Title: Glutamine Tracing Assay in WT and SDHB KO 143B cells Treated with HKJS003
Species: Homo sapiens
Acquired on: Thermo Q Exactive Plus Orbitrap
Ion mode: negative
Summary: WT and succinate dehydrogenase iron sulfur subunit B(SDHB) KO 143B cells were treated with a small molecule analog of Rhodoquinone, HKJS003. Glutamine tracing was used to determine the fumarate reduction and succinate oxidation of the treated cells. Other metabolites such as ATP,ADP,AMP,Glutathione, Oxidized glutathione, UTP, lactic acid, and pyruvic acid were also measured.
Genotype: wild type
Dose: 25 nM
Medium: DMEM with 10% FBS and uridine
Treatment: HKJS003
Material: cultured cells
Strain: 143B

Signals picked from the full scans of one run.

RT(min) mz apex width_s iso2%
2.08 776.546 2.4e5 13 -
2.08 830.593 2.2e5 19 -
2.08 802.562 1.6e5 14 -
2.08 271.228 1.1e5 12 -
2.08 832.608 1.0e5 25 -
2.08 796.555 9.4e4 16 -
2.08 816.541 8.4e4 13 -
2.08 249.084 8.3e4 9 -
2.08 99.044 6.8e4 12 -
2.08 207.139 5.7e4 12 -
2.08 353.049 2.7e5 9 -
2.08 489.302 2.6e5 22 -
2.08 697.483 9.5e4 16 -
2.10 794.548 3.1e5 14 -
2.10 805.581 1.6e5 20 -
2.10 766.525 1.6e5 13 -
2.10 234.064 1.5e5 10 -
2.10 244.138 1.5e5 7 -
2.10 200.173 1.3e5 17 -
2.10 700.500 7.9e4 14 -
2.10 136.891 6.6e4 19 -
2.10 752.546 6.0e4 10 -
2.11 269.140 3.2e5 7 -
2.11 247.072 6.4e4 10 -
2.12 211.134 9.3e4 20 -
2.12 100.998 6.2e4 6 -
2.12 111.044 5.5e4 7 -
2.13 365.118 1.0e5 7 -
2.13 659.503 5.6e4 29 -
2.15 806.592 3.3e5 27 -
2.15 253.145 1.2e5 9 -
2.15 761.547 9.4e4 13 -
2.15 197.154 7.2e4 9 -
2.15 735.531 6.4e4 7 -
2.15 183.138 5.5e4 12 -
2.15 151.039 5.5e4 6 -
2.15 522.284 1.5e5 12 18
2.17 763.562 3.9e5 17 -
2.17 236.078 2.7e5 7 -
2.17 599.321 2.2e5 9 13
2.17 188.111 1.8e5 7 -
2.17 524.300 9.4e4 9 -
2.17 219.175 5.9e4 12 -
2.17 180.077 5.6e4 9 -
2.18 597.306 2.6e5 9 -
2.18 616.472 1.9e5 15 -
2.20 480.310 1.7e5 10 -
2.20 74.005 1.4e5 7 -
2.20 464.315 9.1e4 10 -
2.20 270.117 5.6e4 7 -
2.20 436.284 1.0e5 10 -
2.22 764.565 1.9e5 16 -
2.22 478.294 1.3e5 10 -
2.22 96.044 8.0e4 20 -
2.23 270.026 7.6e4 6 -
2.25 74.006 3.5e5 6 -
2.25 158.046 3.1e5 9 -
2.25 225.089 3.0e5 3 -
2.25 94.003 3.0e5 9 -
2.25 117.019 2.9e5 4 -
2.25 117.033 2.8e5 10 -
2.25 165.040 2.4e5 13 -
2.25 228.089 2.2e5 3 -
2.25 132.019 2.2e5 9 -
2.25 147.030 1.9e5 7 -
2.25 200.057 1.8e5 10 -
2.25 155.035 1.8e5 7 -
2.25 174.066 1.8e5 16 -
2.25 171.059 1.7e5 7 -
2.25 435.252 1.7e5 11 -
2.25 178.061 1.7e5 10 -
2.25 160.062 1.5e5 9 -
2.25 211.073 1.4e5 10 -
2.25 169.051 1.4e5 9 -
2.25 193.048 1.4e5 7 -
2.25 115.014 1.4e5 16 -
2.25 255.100 1.4e5 4 -
2.25 132.039 1.3e5 9 -
2.25 176.046 1.3e5 10 -
2.25 193.072 1.3e5 7 -
2.25 227.104 1.2e5 4 -
2.25 223.073 1.2e5 3 -
2.25 199.062 1.2e5 14 -
2.25 226.073 1.1e5 4 -
2.25 218.068 1.1e5 4 -
2.25 143.035 1.1e5 9 -
2.25 241.084 1.1e5 7 -
2.25 239.105 1.0e5 14 -
2.25 242.105 1.0e5 7 -
2.25 185.046 1.0e5 14 -
2.25 79.029 1.0e5 9 -
2.25 232.084 9.8e4 4 -
2.25 172.070 9.4e4 6 -
2.25 135.038 9.3e4 6 -
2.25 97.003 8.8e4 7 -
2.25 238.085 8.6e4 6 -
2.25 240.089 8.5e4 10 -
2.25 226.110 8.4e4 4 -
2.25 252.100 8.4e4 10 -
2.25 169.123 8.3e4 45 -
2.25 190.062 8.2e4 10 -
2.25 126.019 8.1e4 17 -
2.25 131.043 8.1e4 10 -
2.25 266.116 7.8e4 5 -
2.25 141.066 7.7e4 14 -
2.25 149.035 7.7e4 9 -
2.25 108.044 7.6e4 22 -
2.25 78.958 7.1e4 12 -
2.25 240.100 6.9e4 4 -
2.25 282.111 6.8e4 7 -
2.25 227.068 6.7e4 6 -
2.25 239.068 6.6e4 4 -
2.25 231.100 6.5e4 6 -
2.25 147.055 6.4e4 9 -
2.25 278.116 6.0e4 6 -
2.25 231.088 5.9e4 4 -
2.25 667.191 3.7e5 6 15
2.25 396.087 3.1e5 7 -
2.25 568.363 1.1e5 13 -
2.25 437.268 8.7e4 13 -
2.27 584.358 3.0e5 10 13
2.27 433.017 1.4e5 7 -
2.27 158.060 1.4e5 7 -
2.27 494.326 6.7e4 13 -
2.27 355.074 1.1e5 7 -
2.27 570.379 1.1e5 9 -
2.27 417.074 1.0e5 9 -
2.27 566.347 7.6e4 12 -
2.27 452.279 6.2e4 12 -
2.29 409.236 2.0e5 9 16
2.29 277.018 1.4e5 7 -
2.29 418.069 1.3e5 9 -
2.29 169.086 7.6e4 119 -
2.29 114.037 7.2e4 7 -
2.29 137.966 5.6e4 9 -
2.30 540.331 1.7e5 9 -
2.32 554.311 1.0e5 10 -
2.32 395.257 8.6e4 7 -
2.32 351.034 7.9e4 6 -
2.32 834.625 6.3e4 6 -
2.32 542.347 2.8e5 10 10
2.34 187.006 2.6e5 9 -
2.35 307.113 2.1e5 7 -
2.37 289.088 1.1e5 13 -
2.37 528.295 6.3e4 9 -
2.37 186.157 5.5e4 26 -
2.39 188.035 6.8e4 6 -
2.41 514.285 8.8e4 9 -
2.41 159.102 8.4e4 61 -
2.44 117.019 1.6e5 7 -
2.44 172.051 8.2e4 9 -
2.44 136.942 7.6e4 39 -
2.44 183.102 7.5e4 7 -
2.44 126.055 6.4e4 30 -
2.46 255.114 1.9e5 6 -
2.46 145.086 8.5e4 22 -
2.46 111.044 6.5e4 20 -
2.49 182.046 1.3e5 17 -
2.49 109.003 9.8e4 10 -
2.49 119.035 7.1e4 15 -
2.49 121.003 5.6e4 10 -
2.51 213.963 3.5e5 12 -
2.51 309.102 2.5e5 3 -
2.51 131.043 9.0e4 13 -
2.51 215.093 8.3e4 52 -
2.51 199.098 6.3e4 58 -
2.51 231.088 5.8e4 9 -
2.54 203.105 2.1e5 6 -
2.54 180.033 1.1e5 19 -
2.56 196.010 9.7e4 13 -
2.56 170.996 7.7e4 83 -
2.56 94.992 5.6e4 15 -
2.58 201.078 2.7e5 52 -
2.58 117.019 2.4e5 6 -
2.58 243.100 1.7e5 8 -
2.58 117.928 1.0e5 125 -
2.58 119.043 1.0e5 9 -
2.58 230.068 9.5e4 9 -
2.58 172.051 9.4e4 9 -
2.58 144.019 9.0e4 13 -
2.58 212.057 8.6e4 7 -
2.58 207.088 8.5e4 10 -
2.58 146.046 8.4e4 9 -
2.58 149.082 8.4e4 16 -
2.58 264.101 7.5e4 15 -
2.58 189.041 7.2e4 7 -
2.58 154.061 6.9e4 13 -
2.58 195.067 6.2e4 7 -
2.58 168.041 5.8e4 17 -
2.58 231.100 5.8e4 9 -
2.58 189.089 5.5e4 7 -
2.58 125.071 5.5e4 12 -
2.63 134.006 1.3e5 16 -
2.66 117.019 2.2e5 6 -
2.66 158.071 2.1e5 19 -
2.66 169.051 1.9e5 19 -
2.66 230.105 1.7e5 4 -
2.66 158.054 1.4e5 10 -
2.66 229.084 1.2e5 3 -
2.66 226.073 1.2e5 10 -
2.66 255.100 1.1e5 10 -
2.66 242.105 1.1e5 15 -
2.66 218.104 1.1e5 13 -
2.66 223.074 1.0e5 9 -
2.66 251.105 9.8e4 10 -
2.66 222.078 9.5e4 3 -
2.66 269.116 9.0e4 3 -
2.66 257.116 8.8e4 5 -
2.66 227.104 8.5e4 10 -
2.66 135.038 8.2e4 9 -
2.66 219.089 7.4e4 9 -
2.66 124.039 7.3e4 38 -
2.66 103.034 7.2e4 54 -
2.66 267.100 6.8e4 15 -
2.66 153.091 6.6e4 87 -
2.66 112.003 6.4e4 12 -
2.66 120.032 6.3e4 6 -
2.66 122.054 6.2e4 7 -
2.66 220.084 6.1e4 3 -
2.66 249.090 6.0e4 15 -
2.66 168.049 6.0e4 15 -
2.66 110.071 5.9e4 10 -
2.66 270.111 5.6e4 6 -
2.66 246.100 5.6e4 13 -
2.68 192.066 3.6e5 29 -
2.68 164.071 5.6e4 15 -
2.71 150.001 6.3e4 28 -
2.71 244.062 5.7e4 12 -
2.73 127.039 6.9e4 19 -
2.75 117.020 1.2e5 6 -
2.75 99.925 6.3e4 17 -
2.78 151.039 7.0e4 36 -
2.80 371.060 1.5e5 15 4
2.80 205.073 1.3e5 35 -
2.80 122.054 6.3e4 7 -
2.83 196.062 2.0e5 33 -
2.83 172.070 1.0e5 52 -
2.83 94.040 1.0e5 10 -
2.83 73.016 9.2e4 15 -
2.83 96.044 8.3e4 35 -
2.83 126.055 7.2e4 17 -
2.83 145.086 7.1e4 17 -
2.83 152.082 6.0e4 10 -
2.83 153.066 5.9e4 20 -
2.83 188.082 5.8e4 7 -
2.83 174.041 5.6e4 13 -
2.85 164.046 3.9e5 38 -
2.85 210.078 3.2e5 29 -
2.85 94.003 3.0e5 12 -
2.85 184.062 2.9e5 33 -
2.85 158.046 2.9e5 31 -
2.85 116.024 2.8e5 33 -
2.85 117.020 2.6e5 9 -
2.85 214.073 2.5e5 31 -
2.85 135.055 2.4e5 32 -
2.85 155.035 1.9e5 13 -
2.85 203.093 1.8e5 29 -
2.85 147.030 1.7e5 13 -
2.85 211.073 1.6e5 32 -
2.85 200.057 1.6e5 29 -
2.85 100.998 1.5e5 9 -
2.85 143.035 1.5e5 13 -
2.85 220.065 1.5e5 32 -
2.85 84.027 1.4e5 49 -
2.85 199.062 1.3e5 51 -
2.85 162.030 1.3e5 33 -
2.85 137.046 1.2e5 15 -
2.85 199.073 1.2e5 35 -
2.85 144.019 1.0e5 10 -
2.85 227.105 9.8e4 11 -
2.85 123.030 9.7e4 9 -
2.85 113.060 9.6e4 161 -
2.85 72.992 9.2e4 13 -
2.85 108.032 9.1e4 51 -
2.85 149.054 9.0e4 35 -
2.85 201.089 9.0e4 33 -
2.85 146.046 8.4e4 12 -
2.85 168.041 8.3e4 10 -
2.85 187.073 8.3e4 10 -
2.85 121.059 8.2e4 51 -
2.85 93.045 8.1e4 23 -
2.85 189.041 8.1e4 13 -
2.85 119.035 7.5e4 13 -
2.85 206.163 7.3e4 121 -
2.85 207.088 7.2e4 13 -
2.85 253.121 7.1e4 10 -
2.85 170.072 7.0e4 15 -
2.85 124.014 7.0e4 6 -
2.85 111.044 6.9e4 100 -
2.85 227.068 6.5e4 12 -
2.85 164.057 6.4e4 7 -
2.85 132.029 6.3e4 12 -
2.85 176.093 6.2e4 7 -
2.85 164.065 6.1e4 28 -
2.85 192.077 6.0e4 6 -
2.85 178.073 5.9e4 17 -
2.85 263.105 5.8e4 6 -
2.85 231.088 5.5e4 4 -
2.87 133.040 3.1e5 33 -
2.87 183.067 2.8e5 52 -
2.87 161.082 2.8e5 33 -
2.87 132.019 2.0e5 29 -
2.87 191.057 2.0e5 47 -
2.87 76.987 1.6e5 12 -
2.87 142.040 1.6e5 32 -
2.87 178.061 1.6e5 51 -
2.87 115.050 1.5e5 25 -
2.87 104.024 1.4e5 15 -
2.87 151.062 1.4e5 54 -
2.87 203.057 1.1e5 52 -
2.87 172.051 1.0e5 26 -
2.87 170.046 1.0e5 35 -
2.87 97.003 9.9e4 13 -
2.87 79.029 9.9e4 28 -
2.87 122.071 9.4e4 51 -
2.87 197.083 9.3e4 51 -
2.87 218.104 9.0e4 25 -
2.87 118.004 8.2e4 12 -
2.87 219.088 8.0e4 31 -
2.87 109.003 7.7e4 9 -
2.87 137.071 7.5e4 51 -
2.87 139.014 6.4e4 47 -
2.87 124.059 6.0e4 35 -
2.87 139.062 5.9e4 20 -
2.87 221.068 5.8e4 10 -
2.90 225.089 2.7e5 28 14
2.90 212.094 2.5e5 52 -
2.90 174.067 2.3e5 29 -
2.90 228.089 2.0e5 12 -
2.90 237.089 1.9e5 10 -
2.90 239.105 1.7e5 10 -
2.90 252.100 1.2e5 6 -
2.90 229.084 1.2e5 18 -
2.90 223.074 1.1e5 12 -
2.90 116.042 1.0e5 26 -
2.90 232.084 9.9e4 12 -
2.90 119.043 8.7e4 29 -
2.90 209.045 8.6e4 28 -
2.90 278.116 8.3e4 6 -
2.90 160.070 8.0e4 23 -
2.90 135.038 7.8e4 28 -
2.90 226.109 7.7e4 12 -
2.90 147.055 7.4e4 39 -
2.90 253.084 6.7e4 10 -
2.90 121.003 6.6e4 20 -
2.90 71.013 6.5e4 97 -
2.90 222.078 6.5e4 12 -
2.90 101.034 6.2e4 7 -
2.90 123.067 6.2e4 13 -
2.90 217.084 6.0e4 10 -
2.90 199.081 5.9e4 6 -
2.90 97.028 5.7e4 10 -
2.90 169.123 5.7e4 9 -
2.92 133.065 8.2e4 51 -
2.92 112.003 6.3e4 12 -
2.92 137.966 5.7e4 51 -
2.95 168.049 5.7e4 9 -
2.97 127.039 5.6e4 25 -
3.00 224.094 1.2e5 17 -
3.00 266.116 7.5e4 4 -
3.00 240.089 7.1e4 6 -
3.00 200.173 6.2e4 70 -
3.00 132.048 5.5e4 9 -
3.02 126.055 6.9e4 19 -
3.02 187.081 6.5e4 15 -
3.02 151.039 6.0e4 9 -
3.04 117.020 1.9e5 10 -
3.04 217.073 8.9e4 52 -
3.04 118.004 7.9e4 13 -
3.04 187.073 7.4e4 22 -
3.04 150.001 6.4e4 31 -
3.04 168.041 6.1e4 17 -
3.04 140.034 5.7e4 16 -
3.07 178.050 2.8e5 26 -
3.07 142.050 9.0e4 110 -
3.07 169.123 7.0e4 68 -
3.07 93.045 5.8e4 15 -
3.09 76.987 1.8e5 12 -
3.09 154.061 8.9e4 35 -
3.09 109.003 8.4e4 15 -
3.12 188.092 2.6e5 33 -
3.12 106.036 9.6e4 26 -
3.12 189.041 5.6e4 16 -
3.12 151.070 5.5e4 17 -
3.14 172.040 1.1e5 22 -
3.14 160.070 5.9e4 16 -
3.17 117.020 1.6e5 10 -
3.17 106.044 8.7e4 12 -
3.17 132.029 7.6e4 12 -
3.17 140.034 6.2e4 16 -
3.17 211.134 5.9e4 17 -
3.17 212.057 5.8e4 20 -
3.19 192.060 1.3e5 32 -
3.19 124.039 6.0e4 51 -
3.19 110.975 5.8e4 35 -
3.21 236.096 1.3e5 151 -
3.24 79.956 8.3e4 17 -
3.26 241.083 2.0e5 19 5
3.26 238.109 1.1e5 83 -
3.26 352.041 5.6e4 15 -
